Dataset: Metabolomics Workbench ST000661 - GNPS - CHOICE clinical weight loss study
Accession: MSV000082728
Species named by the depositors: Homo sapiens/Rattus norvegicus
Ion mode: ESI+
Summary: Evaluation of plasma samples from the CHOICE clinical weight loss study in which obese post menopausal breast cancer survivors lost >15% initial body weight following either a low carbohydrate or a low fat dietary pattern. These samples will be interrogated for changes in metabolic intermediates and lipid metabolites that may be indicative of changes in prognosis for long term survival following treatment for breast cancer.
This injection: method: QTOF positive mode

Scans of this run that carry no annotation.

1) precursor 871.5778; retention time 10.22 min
[573.482,36]
[574.493,34]
[575.502,100]
[577.510,13]
[597.509,16]
[598.490,11]
[599.506,63]
[600.502,13]
[855.727,16]
[855.789,11]

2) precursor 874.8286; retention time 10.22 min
[574.490,12]
[575.501,43]
[576.506,96]
[577.509,100]
[578.522,9]
[579.523,10]
[599.503,17]
[600.506,64]
[601.510,75]
[857.749,58]

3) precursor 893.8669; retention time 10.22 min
[262.254,94]
[263.257,41]
[575.501,15]
[576.505,30]
[577.512,35]
[600.508,19]
[601.509,21]
[612.605,45]
[613.609,100]
[891.027,8]

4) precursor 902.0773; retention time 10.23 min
[599.501,11]
[600.506,41]
[601.510,81]
[602.516,98]
[603.524,100]
[604.527,84]
[605.539,5]
[866.756,8]
[884.767,71]
[898.928,6]

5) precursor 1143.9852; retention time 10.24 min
[507.451,1]
[525.465,2]
[527.478,1]
[599.501,3]
[601.518,8]
[861.731,12]
[863.751,12]
[881.762,1]
[1125.980,1]
[1143.985,100]

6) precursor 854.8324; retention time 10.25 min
[262.253,26]
[264.268,2]
[378.372,1]
[523.472,6]
[549.485,7]
[551.500,2]
[577.517,7]
[598.591,22]
[612.604,1]
[854.831,100]

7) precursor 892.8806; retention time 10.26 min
[262.253,95]
[392.388,5]
[599.504,3]
[612.503,3]
[612.606,100]
[881.754,8]

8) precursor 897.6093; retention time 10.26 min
[551.501,48]
[552.506,65]
[575.502,8]
[576.503,11]
[599.501,71]
[600.504,100]
[601.517,18]
[623.502,22]
[624.501,47]
[880.746,63]

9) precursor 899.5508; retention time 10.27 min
[575.502,7]
[599.502,65]
[600.505,60]
[601.517,100]
[602.521,84]
[603.533,11]
[604.536,11]
[626.521,6]
[881.758,17]
[882.760,45]

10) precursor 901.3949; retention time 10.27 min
[576.508,7]
[599.500,26]
[600.505,61]
[601.512,89]
[602.521,97]
[603.524,100]
[604.532,15]
[605.539,12]
[627.526,7]
[883.763,63]

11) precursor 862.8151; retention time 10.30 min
[562.490,64]
[563.496,100]
[564.506,83]
[565.509,81]
[576.507,33]
[577.509,33]
[588.502,27]
[589.510,42]
[602.520,52]
[603.525,65]

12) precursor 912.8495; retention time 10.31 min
[589.517,3]
[599.501,55]
[601.517,15]
[613.517,21]
[615.533,100]
[617.550,4]
[877.758,4]
[894.861,11]
[895.770,34]

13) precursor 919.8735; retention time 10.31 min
[262.254,9]
[575.497,11]
[599.495,25]
[601.505,12]
[612.611,9]
[613.512,11]
[615.534,54]
[615.639,8]
[901.870,13]
[919.862,100]

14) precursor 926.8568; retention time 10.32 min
[576.506,51]
[577.509,46]
[603.526,29]
[626.520,29]
[627.527,45]
[628.537,43]
[629.539,50]
[652.536,39]
[653.540,53]
[909.779,100]

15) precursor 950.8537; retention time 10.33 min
[297.258,5]
[315.269,10]
[337.274,5]
[339.290,6]
[599.502,4]
[601.518,100]
[651.533,83]
[653.549,73]
[915.776,7]
[933.788,71]

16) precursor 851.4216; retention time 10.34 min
[550.490,15]
[551.496,23]
[552.507,36]
[553.509,38]
[575.504,16]
[576.508,74]
[577.510,100]
[578.516,14]
[579.523,9]
[605.544,10]

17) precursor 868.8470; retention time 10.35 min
[262.254,21]
[264.270,2]
[368.391,1]
[392.389,1]
[586.592,1]
[612.606,22]
[614.625,1]
[853.720,1]
[868.847,100]

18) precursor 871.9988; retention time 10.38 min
[263.257,51]
[573.493,80]
[574.496,100]
[575.506,51]
[589.484,38]
[600.505,80]
[614.605,39]
[615.491,36]
[615.617,50]
[854.721,66]

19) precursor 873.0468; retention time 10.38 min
[551.501,5]
[573.485,16]
[575.502,100]
[577.519,4]
[599.502,59]
[601.518,15]
[855.738,24]

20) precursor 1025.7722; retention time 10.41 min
[116.972,7]
[195.036,100]
[601.521,11]
[603.531,9]
[965.761,22]

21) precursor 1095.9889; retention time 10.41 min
[575.502,4]
[577.516,3]
[797.670,2]
[798.665,10]
[813.723,9]
[839.741,9]
[839.767,7]
[878.727,3]
[1078.895,3]
[1095.977,100]

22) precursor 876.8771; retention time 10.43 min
[575.502,28]
[576.506,78]
[577.511,100]
[578.521,75]
[579.525,78]
[601.518,22]
[602.522,81]
[603.525,99]
[605.539,6]
[859.765,23]

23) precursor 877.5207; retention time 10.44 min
[575.501,22]
[576.505,64]
[577.510,99]
[578.518,92]
[579.526,78]
[580.527,30]
[601.518,13]
[602.521,63]
[603.524,100]
[604.528,45]

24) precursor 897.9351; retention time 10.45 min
[575.503,5]
[576.507,9]
[598.489,7]
[599.501,53]
[600.506,100]
[601.515,5]
[602.520,7]
[615.497,4]
[862.738,4]
[880.746,45]

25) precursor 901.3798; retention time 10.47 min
[263.237,4]
[551.502,5]
[577.519,6]
[599.503,43]
[601.518,85]
[603.533,100]
[605.548,5]
[627.534,13]
[865.761,3]
[883.775,24]

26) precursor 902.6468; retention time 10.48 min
[599.502,15]
[600.505,43]
[601.513,65]
[602.521,85]
[603.527,100]
[604.536,96]
[605.540,79]
[628.537,14]
[629.540,14]
[885.780,49]

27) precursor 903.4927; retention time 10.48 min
[600.503,34]
[601.509,61]
[602.521,70]
[603.526,100]
[604.535,93]
[605.540,96]
[606.547,18]
[629.539,16]
[885.778,37]
[886.782,13]

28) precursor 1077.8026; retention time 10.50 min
[116.969,9]
[134.981,4]
[195.036,100]
[981.760,11]
[981.794,7]
[1077.801,95]

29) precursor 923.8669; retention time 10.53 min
[287.236,18]
[576.507,18]
[599.505,20]
[601.518,100]
[602.519,62]
[615.535,97]
[617.552,72]
[624.503,19]
[626.517,26]
[906.757,30]

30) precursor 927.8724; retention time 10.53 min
[577.519,55]
[578.522,87]
[603.535,22]
[604.538,42]
[606.553,20]
[627.534,43]
[628.538,88]
[653.550,34]
[654.553,85]
[910.793,100]

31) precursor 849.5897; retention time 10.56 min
[549.484,29]
[550.493,39]
[551.502,79]
[552.503,48]
[575.503,77]
[576.505,100]
[577.518,95]
[578.527,21]
[603.525,15]
[604.535,17]

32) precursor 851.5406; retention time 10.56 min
[549.486,5]
[550.490,6]
[551.502,39]
[552.506,46]
[577.518,74]
[578.521,100]
[605.548,4]
[606.552,5]

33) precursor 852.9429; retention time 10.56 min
[550.490,6]
[551.501,20]
[552.506,44]
[553.509,45]
[577.518,25]
[578.522,86]
[579.525,100]
[606.552,4]
[607.556,6]

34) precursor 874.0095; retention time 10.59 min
[573.483,9]
[574.491,18]
[575.504,52]
[576.506,100]
[577.518,4]
[599.503,31]
[600.505,68]
[601.522,6]
[602.521,15]
[856.741,40]

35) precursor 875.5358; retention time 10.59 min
[575.500,74]
[576.502,69]
[577.517,100]
[578.518,61]
[579.533,11]
[600.500,6]
[601.517,61]
[602.520,62]
[603.532,34]
[858.753,11]

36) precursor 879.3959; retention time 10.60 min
[575.501,25]
[576.506,27]
[577.514,69]
[578.521,74]
[579.526,100]
[580.536,24]
[581.538,24]
[603.531,42]
[604.538,59]
[605.541,82]

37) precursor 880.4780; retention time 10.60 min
[576.509,33]
[577.510,48]
[578.518,78]
[579.523,85]
[580.530,100]
[581.538,39]
[582.539,17]
[604.534,39]
[605.539,97]
[606.543,80]

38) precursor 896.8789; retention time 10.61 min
[262.253,10]
[264.269,11]
[575.503,3]
[599.503,33]
[601.515,3]
[612.608,9]
[614.621,11]
[640.638,3]
[879.742,10]
[896.877,100]

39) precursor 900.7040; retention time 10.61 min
[579.532,6]
[599.500,10]
[600.506,3]
[601.517,100]
[602.521,6]
[603.532,63]
[627.533,3]
[883.769,17]

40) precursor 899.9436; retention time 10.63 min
[578.522,3]
[599.502,29]
[600.505,61]
[601.517,51]
[602.522,100]
[604.535,4]
[864.753,3]
[882.760,42]

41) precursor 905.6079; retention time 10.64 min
[601.515,15]
[602.522,38]
[603.527,75]
[604.535,82]
[605.541,100]
[606.547,71]
[607.556,48]
[608.558,21]
[887.795,8]
[888.797,11]

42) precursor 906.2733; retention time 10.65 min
[601.520,6]
[602.522,31]
[603.527,68]
[604.533,95]
[605.541,96]
[606.546,100]
[607.556,52]
[608.559,44]
[631.556,3]
[888.798,16]

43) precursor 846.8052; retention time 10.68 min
[263.237,4]
[547.472,73]
[548.475,4]
[549.488,100]
[573.487,50]
[575.503,49]
[601.518,80]
[603.533,4]
[829.726,16]

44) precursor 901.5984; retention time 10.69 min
[589.518,4]
[591.533,7]
[599.500,5]
[600.506,10]
[601.519,64]
[602.522,100]
[603.533,48]
[604.537,64]
[617.548,4]
[884.774,24]

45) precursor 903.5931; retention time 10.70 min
[601.518,39]
[602.522,54]
[603.534,80]
[604.537,100]
[605.549,34]
[606.553,44]
[629.548,4]
[630.553,6]
[886.792,12]

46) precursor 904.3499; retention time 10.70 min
[601.518,22]
[602.521,47]
[603.534,50]
[604.538,100]
[605.549,22]
[606.553,41]
[630.553,5]
[886.791,10]

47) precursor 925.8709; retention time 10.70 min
[578.521,33]
[602.521,32]
[603.534,44]
[604.538,79]
[625.520,32]
[626.520,65]
[627.536,34]
[628.537,66]
[652.535,40]
[908.774,100]

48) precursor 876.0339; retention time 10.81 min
[263.237,4]
[575.502,48]
[576.506,91]
[577.517,44]
[578.521,80]
[601.518,45]
[602.521,100]
[603.531,4]
[604.536,8]
[858.762,17]

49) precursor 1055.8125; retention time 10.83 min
[116.967,8]
[195.036,100]
[196.038,8]
[603.518,5]
[671.597,4]
[1038.008,4]
[1055.814,88]

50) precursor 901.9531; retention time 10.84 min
[599.502,6]
[600.506,12]
[601.518,61]
[602.521,100]
[603.533,41]
[604.536,68]
[866.761,4]
[884.775,28]
[898.935,3]

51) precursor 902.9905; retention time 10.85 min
[265.253,3]
[601.517,38]
[602.522,18]
[603.532,100]
[604.538,12]
[605.545,38]
[629.547,4]
[885.786,13]

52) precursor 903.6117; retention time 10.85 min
[265.252,4]
[601.518,26]
[602.520,32]
[603.533,96]
[604.537,100]
[605.546,34]
[606.553,20]
[886.795,9]

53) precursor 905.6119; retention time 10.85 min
[575.502,12]
[576.505,9]
[603.534,95]
[604.537,100]
[605.549,80]
[606.552,81]
[607.564,36]
[608.568,33]
[631.565,14]
[632.567,14]

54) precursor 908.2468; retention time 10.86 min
[578.518,12]
[603.534,14]
[604.537,49]
[605.542,90]
[606.547,100]
[607.557,66]
[608.562,69]
[609.571,28]
[610.576,19]
[634.577,12]

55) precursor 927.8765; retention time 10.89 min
[578.522,31]
[602.522,34]
[603.532,44]
[605.549,33]
[619.565,38]
[627.534,49]
[628.537,91]
[629.548,38]
[630.550,80]
[910.791,100]

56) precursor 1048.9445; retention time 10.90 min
[495.439,12]
[519.442,9]
[523.469,12]
[551.501,9]
[575.502,13]
[577.521,15]
[747.651,10]
[775.678,20]
[854.724,8]
[1048.944,100]

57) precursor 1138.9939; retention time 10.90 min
[561.488,5]
[585.490,6]
[599.503,8]
[601.520,8]
[839.707,8]
[841.726,20]
[865.725,13]
[867.743,5]
[879.742,7]
[1138.989,100]

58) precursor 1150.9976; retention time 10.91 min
[573.486,7]
[575.503,9]
[597.486,8]
[599.502,8]
[601.518,7]
[829.727,4]
[851.709,13]
[853.726,20]
[877.724,23]
[1150.993,100]

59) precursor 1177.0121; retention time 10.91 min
[575.502,9]
[597.488,7]
[599.503,13]
[601.518,9]
[855.741,12]
[877.722,19]
[879.743,28]
[903.738,5]
[1159.987,6]
[1177.008,100]

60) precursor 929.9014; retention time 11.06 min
[601.518,33]
[602.520,63]
[603.532,14]
[604.537,25]
[628.536,16]
[629.547,49]
[630.552,100]
[631.563,37]
[632.568,68]
[912.807,44]

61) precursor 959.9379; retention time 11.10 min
[576.506,10]
[601.518,57]
[602.522,92]
[659.597,49]
[660.600,96]
[661.613,53]
[662.616,100]
[686.615,14]
[688.632,11]
[942.856,26]

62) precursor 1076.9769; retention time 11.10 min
[523.470,22]
[547.470,17]
[551.503,20]
[575.501,15]
[599.505,16]
[601.519,21]
[685.612,22]
[687.625,45]
[882.762,17]
[1076.980,100]

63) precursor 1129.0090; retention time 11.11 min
[573.487,12]
[575.503,48]
[577.518,18]
[599.502,11]
[601.518,18]
[829.726,20]
[831.744,17]
[855.742,63]
[1111.982,11]
[1129.009,100]

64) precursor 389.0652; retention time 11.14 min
[116.969,37]
[134.979,5]
[195.036,100]
[371.054,16]
[389.064,5]

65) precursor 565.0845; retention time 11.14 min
[116.969,4]
[195.036,31]
[268.949,4]
[310.997,5]
[329.008,18]
[371.054,100]
[565.085,8]

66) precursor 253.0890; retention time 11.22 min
[59.065,41]
[88.940,3]
[114.955,4]
[116.969,76]
[134.979,7]
[195.036,100]
[253.090,7]

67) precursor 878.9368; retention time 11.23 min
[576.505,9]
[577.518,82]
[578.522,63]
[579.528,100]
[580.534,8]
[581.538,7]
[603.532,12]
[604.538,40]
[605.546,98]
[861.781,5]

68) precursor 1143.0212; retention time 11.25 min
[575.500,11]
[577.519,6]
[587.501,7]
[589.519,9]
[603.534,6]
[613.517,8]
[843.743,9]
[855.743,7]
[869.757,49]
[1143.024,100]

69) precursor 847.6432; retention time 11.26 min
[547.471,43]
[548.474,75]
[549.487,60]
[550.491,100]
[573.486,28]
[574.490,55]
[576.505,58]
[601.518,37]
[602.521,88]
[847.638,45]

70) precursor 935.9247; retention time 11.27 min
[577.518,36]
[578.522,56]
[605.549,26]
[606.553,47]
[633.581,26]
[634.584,56]
[635.597,48]
[636.600,100]
[661.612,31]
[662.616,76]

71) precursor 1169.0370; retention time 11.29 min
[599.503,5]
[601.518,10]
[603.533,5]
[613.518,10]
[615.533,8]
[869.757,21]
[871.773,6]
[895.775,29]
[965.855,9]
[1169.040,100]

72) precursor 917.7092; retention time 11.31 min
[601.518,8]
[602.522,14]
[603.531,28]
[604.536,41]
[605.542,6]
[606.547,11]
[617.554,10]
[618.551,20]
[903.742,26]
[917.721,100]

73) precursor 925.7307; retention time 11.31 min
[576.506,29]
[578.520,27]
[603.533,39]
[604.537,73]
[625.517,24]
[626.520,61]
[627.530,30]
[628.537,60]
[652.538,33]
[908.774,100]

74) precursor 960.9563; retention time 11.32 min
[263.237,5]
[575.503,95]
[603.534,37]
[659.597,22]
[661.613,44]
[663.628,95]
[687.628,100]
[689.643,7]
[715.660,5]
[943.865,5]

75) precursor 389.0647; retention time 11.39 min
[116.969,36]
[134.979,5]
[195.037,100]
[371.055,16]
[389.065,5]

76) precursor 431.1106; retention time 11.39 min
[116.969,22]
[134.979,4]
[195.036,73]
[237.083,100]
[431.112,6]

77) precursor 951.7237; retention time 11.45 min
[601.518,26]
[602.521,39]
[603.532,23]
[604.536,35]
[651.533,24]
[652.536,49]
[653.549,17]
[654.552,33]
[934.795,58]
[951.730,100]

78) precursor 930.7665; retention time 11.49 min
[601.518,27]
[602.521,7]
[603.532,57]
[605.546,10]
[629.544,27]
[630.552,12]
[631.564,100]
[632.569,8]
[633.578,37]
[913.818,14]

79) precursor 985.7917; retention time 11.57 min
[600.503,6]
[601.518,5]
[605.554,5]
[686.616,7]
[687.625,8]
[688.629,18]
[903.741,20]
[967.864,7]
[968.871,12]
[985.800,100]

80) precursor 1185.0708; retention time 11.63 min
[601.518,17]
[603.534,17]
[605.549,11]
[717.673,3]
[883.773,19]
[885.791,13]
[887.807,3]
[911.806,6]
[1168.041,4]
[1185.071,100]

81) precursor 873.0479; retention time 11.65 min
[263.237,4]
[573.487,22]
[575.503,100]
[577.517,7]
[599.503,73]
[601.518,20]
[837.731,4]
[855.743,37]
[869.993,3]

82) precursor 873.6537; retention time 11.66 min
[573.487,9]
[574.490,14]
[575.503,64]
[576.506,100]
[578.522,4]
[599.502,34]
[600.506,63]
[601.517,8]
[602.522,13]
[856.746,38]

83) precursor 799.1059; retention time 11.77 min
[217.018,62]
[411.046,100]
[587.059,6]
[605.075,31]
[799.106,15]

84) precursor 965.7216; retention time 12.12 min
[625.509,1]
[877.612,2]
[880.735,7]
[880.771,1]
[883.770,29]
[905.738,1]
[907.773,35]
[937.820,4]
[962.700,2]
[965.733,100]

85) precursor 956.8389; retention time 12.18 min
[599.501,29]
[601.518,44]
[603.532,11]
[607.559,13]
[629.546,24]
[631.563,11]
[655.562,24]
[657.579,77]
[659.595,100]
[939.832,52]

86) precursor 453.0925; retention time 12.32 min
[217.017,32]
[259.065,100]
[453.090,26]

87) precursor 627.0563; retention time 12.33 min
[217.016,14]
[238.999,100]
[393.037,47]
[411.046,3]
[433.029,89]
[450.978,9]
[540.880,3]
[584.946,3]
[609.044,43]
[627.050,18]

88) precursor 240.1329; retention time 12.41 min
[84.084,4]
[85.042,36]
[116.970,6]
[127.088,69]
[156.078,3]
[158.013,5]
[195.037,6]
[198.089,11]
[198.124,7]
[240.135,100]

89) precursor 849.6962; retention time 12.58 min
[549.487,10]
[550.488,17]
[551.502,12]
[552.505,23]
[575.505,28]
[576.506,56]
[578.521,9]
[603.533,5]
[604.538,12]
[849.693,100]

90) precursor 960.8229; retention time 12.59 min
[575.502,54]
[577.518,21]
[603.533,52]
[631.568,6]
[659.595,19]
[661.613,100]
[663.627,63]
[687.627,77]
[925.785,9]
[943.870,7]

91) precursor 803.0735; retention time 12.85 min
[217.020,5]
[377.063,11]
[393.036,100]
[433.025,6]
[566.980,3]
[603.034,4]
[609.046,39]
[803.067,96]

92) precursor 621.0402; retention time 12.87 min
[146.873,3]
[232.982,12]
[324.907,21]
[366.954,4]
[427.013,100]
[445.018,3]
[445.036,5]
[560.921,3]
[603.031,62]
[621.041,98]

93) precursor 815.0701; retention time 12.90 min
[324.907,4]
[427.012,56]
[445.021,4]
[603.029,100]
[621.040,96]
[797.057,73]
[815.066,50]

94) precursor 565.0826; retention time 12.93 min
[116.969,3]
[195.036,27]
[268.950,4]
[310.997,6]
[329.008,15]
[371.055,100]
[565.082,8]

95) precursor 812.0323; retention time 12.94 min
[441.988,11]
[515.898,3]
[618.004,100]
[812.032,28]

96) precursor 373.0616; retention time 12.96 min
[116.969,33]
[117.972,11]
[118.979,9]
[195.036,24]
[196.039,23]
[197.041,33]
[217.018,10]
[330.007,14]
[331.010,20]
[373.062,100]

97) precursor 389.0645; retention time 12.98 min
[116.969,31]
[134.979,5]
[195.037,100]
[371.055,17]
[389.065,5]

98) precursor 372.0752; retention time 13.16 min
[116.969,77]
[117.972,25]
[195.036,100]
[196.040,96]
[232.983,9]
[268.947,11]
[312.002,17]
[329.008,12]
[330.011,40]
[354.046,20]
